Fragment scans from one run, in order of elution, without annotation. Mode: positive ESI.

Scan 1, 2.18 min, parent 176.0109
strong (>30%): 116.0064 95.0099 86.0045
medium (5-30%): 146.0090 125.0110 104.0138 97.9983 96.0006 86.9937 76.9986

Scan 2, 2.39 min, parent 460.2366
strong (>30%): 460.2358
medium (5-30%): 442.2222 416.2422 398.2336 372.2657 370.1699 316.1579 272.1653 250.1083 123.1165

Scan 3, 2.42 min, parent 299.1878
strong (>30%): 135.1190 109.1020 93.0729
medium (5-30%): 247.0738 205.1939 131.0019 107.0859 97.0664 95.0869 83.0471

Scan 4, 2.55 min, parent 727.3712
strong (>30%): 375.1774
medium (5-30%): 377.1929 376.1796 373.1710 331.1530 291.1602 191.0317
weak (<5%): 374.1665 309.1750 125.0231

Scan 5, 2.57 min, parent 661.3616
strong (>30%): 335.1866 310.1741 309.1715 125.0239
medium (5-30%): 353.1971 352.1844 351.1801 291.1605 141.0554 133.1017

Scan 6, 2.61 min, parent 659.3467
strong (>30%): 528.2266 351.1795 309.1695
medium (5-30%): 616.2475 331.1568 291.1588 169.1213 169.0497 141.0601 125.0233

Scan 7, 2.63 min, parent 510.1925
strong (>30%): 510.1901 422.1720 336.1019 250.0645
medium (5-30%): 424.1183 364.0976 339.0896 337.1059 207.0471 87.0429

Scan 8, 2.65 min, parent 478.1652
strong (>30%): 478.1665 390.1482 300.1139
medium (5-30%): 436.1528 392.1463 391.1509 346.1241 332.0894 298.1029 272.0858

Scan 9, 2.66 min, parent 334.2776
strong (>30%): 334.2759 316.2672 167.0687 125.0238
medium (5-30%): 172.1175 160.1155 141.0536 93.0735 81.0722 79.0227

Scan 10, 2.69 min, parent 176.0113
strong (>30%): 95.0104 86.0054
medium (5-30%): 146.0086 125.0105 116.0090 107.0021 104.0156 96.0041 86.9932 86.0821

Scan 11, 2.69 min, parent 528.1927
strong (>30%): 484.2132 396.1870 302.1326 95.0618
medium (5-30%): 486.2102 444.2146 442.1932 397.1895 257.8019 96.0688

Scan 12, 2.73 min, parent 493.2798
strong (>30%): 493.2819 431.2756
medium (5-30%): 475.2632 432.2791 401.2665 261.0482 227.0849 221.1215 211.0594 124.0541

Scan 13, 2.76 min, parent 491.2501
strong (>30%): 491.2484
medium (5-30%): 431.2243 345.1891 300.1577 284.1592 275.1163 226.0876 225.0816 87.0438
weak (<5%): 405.2118

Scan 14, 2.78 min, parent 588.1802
strong (>30%): 588.1786 500.1619 346.1591
medium (5-30%): 501.1642 434.1762 426.1245 348.1573 347.1611 282.0088 125.0007

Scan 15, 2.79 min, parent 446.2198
strong (>30%): 446.2194
medium (5-30%): 402.1567 386.2036 342.1433 326.2119 312.1996 288.0858
weak (<5%): 416.1761 327.2187 109.1011

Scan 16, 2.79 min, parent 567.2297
strong (>30%): 489.2116 471.2006 447.2055 439.1828 433.1884 429.1918 415.1751 217.1240 171.1185 79.0211

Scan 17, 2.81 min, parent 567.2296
strong (>30%): 489.2172 471.2042 447.2004 433.1886 429.1938 415.1781 217.1238 171.1204 157.1022 79.0210

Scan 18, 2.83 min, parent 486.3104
strong (>30%): 173.1323 161.0972 159.1160 133.1017 121.1017 119.0866 109.1026
medium (5-30%): 153.0563 109.0655 99.0467

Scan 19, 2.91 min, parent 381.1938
strong (>30%): 209.0807 167.0713 151.1111 125.0248 123.0801
medium (5-30%): 193.0520 141.0559 123.1204 107.0848 81.0744

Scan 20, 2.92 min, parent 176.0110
strong (>30%): 104.0147 95.0094 86.0037
medium (5-30%): 125.0110 117.0091 116.0062 115.9907 96.0014 86.9949 76.9984

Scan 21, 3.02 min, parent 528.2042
strong (>30%): 528.2038 162.0927
medium (5-30%): 510.1978 290.0945 289.0862 163.0959 134.0965
weak (<5%): 511.1989 450.1703 275.0697

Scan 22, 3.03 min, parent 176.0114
strong (>30%): 104.0163 95.0104
medium (5-30%): 125.0099 116.0064 107.0014 98.9883 96.0076 94.9856 86.0044 76.9982

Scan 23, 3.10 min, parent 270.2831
strong (>30%): 270.2829 252.2704
medium (5-30%): 252.2351 156.1770 109.1014 81.0645 79.0552
weak (<5%): 193.0483 157.1830 121.1003

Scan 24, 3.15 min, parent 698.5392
strong (>30%): 304.2650 286.2539
medium (5-30%): 305.2682 287.2573
weak (<5%): 156.1756 91.0535

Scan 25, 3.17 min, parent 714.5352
strong (>30%): 304.2656 286.2560
medium (5-30%): 319.2849 318.2807 305.2684 287.2552
weak (<5%): 320.2879 156.1751 133.0614 91.0554

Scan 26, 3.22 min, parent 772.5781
strong (>30%): 318.2810
medium (5-30%): 319.2840 300.2702
weak (<5%): 320.2885 301.2736 170.1912

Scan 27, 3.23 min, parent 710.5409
strong (>30%): 318.2810
medium (5-30%): 319.2845 300.2708
weak (<5%): 301.2679 226.2239 174.1276 170.1887 148.1159 134.0970 91.0549

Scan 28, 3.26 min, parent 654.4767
strong (>30%): 318.2814
medium (5-30%): 319.2838 301.2747 300.2701
weak (<5%): 320.2901 226.2177 170.1914

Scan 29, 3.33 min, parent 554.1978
strong (>30%): 554.1951 466.1804 302.1316 123.0456
medium (5-30%): 512.1856 467.1820 232.0515 165.0574 147.0447 119.0505

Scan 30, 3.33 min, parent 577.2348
strong (>30%): 577.2350 489.2175 302.1326
medium (5-30%): 491.2153 490.2178 488.1824 304.1322 303.1346 245.0635 232.0524

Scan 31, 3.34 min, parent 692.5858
strong (>30%): 298.3120
medium (5-30%): 299.3169 281.3061 280.2995
weak (<5%): 650.2551 604.2595 603.2546 485.7875 301.2767 170.1957

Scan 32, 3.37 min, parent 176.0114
strong (>30%): 95.0103 86.0064
medium (5-30%): 146.0097 137.0018 134.8395 125.0133 116.0077 107.9932 104.0150 86.9973

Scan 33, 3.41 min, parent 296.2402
strong (>30%): 296.2396 183.1054
medium (5-30%): 196.1132 184.1113 182.0980 168.0813 141.0733
weak (<5%): 210.1319 197.1165 142.0759

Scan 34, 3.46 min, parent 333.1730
strong (>30%): 207.0670 193.0497 181.0516 165.0577 109.1046
medium (5-30%): 254.1303 231.0997 161.0626 137.0640 135.0438

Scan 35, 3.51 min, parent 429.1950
strong (>30%): 369.1688 351.1587 333.1516 245.0444 203.0372
medium (5-30%): 295.0974 277.0725 263.0556 247.0583 229.0547

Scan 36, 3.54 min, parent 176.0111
strong (>30%): 104.0149 95.0095
medium (5-30%): 136.9207 125.0117 116.0074 95.9985 92.8800 87.0001 85.8670 76.9995

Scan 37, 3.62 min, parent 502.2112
strong (>30%): 502.2098 484.1977
medium (5-30%): 485.2023 446.1459 428.1342 425.1766 386.1322 322.1820 292.1309 284.1277

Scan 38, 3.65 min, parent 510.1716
strong (>30%): 360.1395
medium (5-30%): 510.1711 361.1361 316.0746 286.1022 105.0351
weak (<5%): 388.1274 362.1344 330.0931 244.0550

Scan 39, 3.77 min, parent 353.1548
strong (>30%): 307.1444
medium (5-30%): 335.1442 223.1091 185.0395 167.0872 167.0291 151.1142 147.1173 123.1220 91.0572

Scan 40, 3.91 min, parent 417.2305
strong (>30%): 371.2257
medium (5-30%): 372.2239 183.1200 157.1061 147.0794 142.0790 123.1186 119.0872 109.0998 95.0878

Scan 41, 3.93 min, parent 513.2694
strong (>30%): 337.2818 155.0108 79.0253
medium (5-30%): 338.2755 291.2716 263.2365 245.2280 177.1687 149.1298 98.9863

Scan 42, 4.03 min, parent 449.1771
strong (>30%): 403.1677
medium (5-30%): 431.1564 405.1658 404.1724 343.1550 301.1347 288.1278 259.0889 237.0957 123.1104

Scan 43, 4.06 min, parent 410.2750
strong (>30%): 332.2603 105.0345
medium (5-30%): 333.2645 226.2182 208.2066 182.1925 168.1738 129.0695 77.0412
weak (<5%): 121.1005

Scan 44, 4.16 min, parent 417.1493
strong (>30%): 417.1478
medium (5-30%): 347.1425 345.1618
weak (<5%): 373.0856 357.1254 309.1856 301.1031 186.0676 123.1181 121.1010

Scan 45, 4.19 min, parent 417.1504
strong (>30%): 417.1483
medium (5-30%): 373.0893 345.1610 301.0978 273.1075 252.1470 223.1108 195.1186 182.0756 158.0713

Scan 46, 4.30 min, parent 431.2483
strong (>30%): 371.2226
medium (5-30%): 399.2161 372.2245 255.1761 183.1196 159.0807 157.1036 147.0824 123.1191 81.0694

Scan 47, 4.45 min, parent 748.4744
strong (>30%): 748.4695
medium (5-30%): 729.4668
weak (<5%): 730.4633 715.4271 697.4062 501.3202 476.3065 306.0905 238.1114 177.1368

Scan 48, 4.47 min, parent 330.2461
strong (>30%): 330.2466 182.1924
medium (5-30%): 147.0450 105.0386
weak (<5%): 224.2022 183.1961 168.1844 117.0708 115.0549 83.0871

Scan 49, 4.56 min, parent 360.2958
strong (>30%): 282.2812 79.0218
medium (5-30%): 283.2800 265.2537 247.2457 208.2022 142.1249 125.0982 83.0871 81.0665

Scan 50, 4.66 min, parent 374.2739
strong (>30%): 208.2066
medium (5-30%): 335.1765 287.1587 209.2110 208.1674 192.0836 168.1744 105.0336 82.0656 77.0392

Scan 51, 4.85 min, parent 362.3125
strong (>30%): 284.2965
medium (5-30%): 285.2990 79.0228
weak (<5%): 298.8818 270.8890 222.8820 170.9656 158.1556 153.9595 152.9517

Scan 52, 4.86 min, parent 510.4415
strong (>30%): 510.4365 335.2833 317.2696 229.2160 225.9919 195.1209
medium (5-30%): 256.3005 184.9890 177.1296 89.0620

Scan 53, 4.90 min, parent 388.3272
strong (>30%): 310.3128 79.0209
medium (5-30%): 311.3097 310.2593 254.2424 179.1919 163.1441 135.1187 97.0655 79.0569

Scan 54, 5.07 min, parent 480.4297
strong (>30%): 305.2745 287.2615 199.2062 155.1797 151.1003
medium (5-30%): 480.4310 457.2219 377.3307 133.0831 109.0646

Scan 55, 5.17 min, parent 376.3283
strong (>30%): 298.3092 79.0231
medium (5-30%): 341.2065 299.3123 288.8654 273.0870 243.2876 237.1119 81.0168 70.0656

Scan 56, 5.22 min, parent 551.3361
strong (>30%): 473.3168 417.2472 361.1938 249.0732
medium (5-30%): 474.3139 362.1934 306.1216 305.1289 207.8188 136.0660

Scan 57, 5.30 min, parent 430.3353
strong (>30%): 209.2084 208.2076
medium (5-30%): 314.2448 168.1753 143.0824 119.0839 110.1004 109.0871 105.0362 93.0574

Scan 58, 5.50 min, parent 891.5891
strong (>30%): 219.1390 201.1293 173.1335 161.1336 153.0556 133.1020 121.1014 109.1030 107.0867
medium (5-30%): 135.1180

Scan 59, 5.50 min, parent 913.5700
strong (>30%): 913.5602
medium (5-30%): 896.5585 895.5487 851.5599 811.5113 713.4191 478.2829 477.2841 415.2827 121.0633

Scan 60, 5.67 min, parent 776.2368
strong (>30%): 445.1254 371.1026 359.0313 355.0740 299.0637 285.0119 225.0439 223.0676
medium (5-30%): 429.0888 73.0489

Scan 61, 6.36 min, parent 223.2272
strong (>30%): 150.1384
medium (5-30%): 206.2022 149.1347 123.1186 108.0886 107.0865 96.9387 94.0755 92.0542 80.0574

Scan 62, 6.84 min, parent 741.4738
strong (>30%): 663.4546 607.3960 551.3337 496.2705 495.2692 439.2029 383.1438
medium (5-30%): 664.4543 608.3980 327.0814

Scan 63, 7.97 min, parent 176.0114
strong (>30%): 116.0060 104.0152 95.0094 86.0035
medium (5-30%): 146.0094 125.0113 107.0004 95.9992 86.9979 77.9896

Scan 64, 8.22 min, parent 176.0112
strong (>30%): 116.0065 104.0130 95.0103 86.0043
medium (5-30%): 146.0083 125.0073 106.9869 96.0074 86.9937 77.9938

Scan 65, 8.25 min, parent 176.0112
strong (>30%): 104.0152 95.0101 86.0043
medium (5-30%): 125.0093 118.0010 116.0076 110.1367 107.0007 96.0004
weak (<5%): 109.9852

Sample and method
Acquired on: Maxis II HD Bruker q-TOF
Preparation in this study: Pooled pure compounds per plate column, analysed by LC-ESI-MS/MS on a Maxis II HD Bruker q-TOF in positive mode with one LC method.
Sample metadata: run type: standard; material: 4-(hydroxymethyl)-3-(1-hydroxyoctyl)oxolan-2-one
Study: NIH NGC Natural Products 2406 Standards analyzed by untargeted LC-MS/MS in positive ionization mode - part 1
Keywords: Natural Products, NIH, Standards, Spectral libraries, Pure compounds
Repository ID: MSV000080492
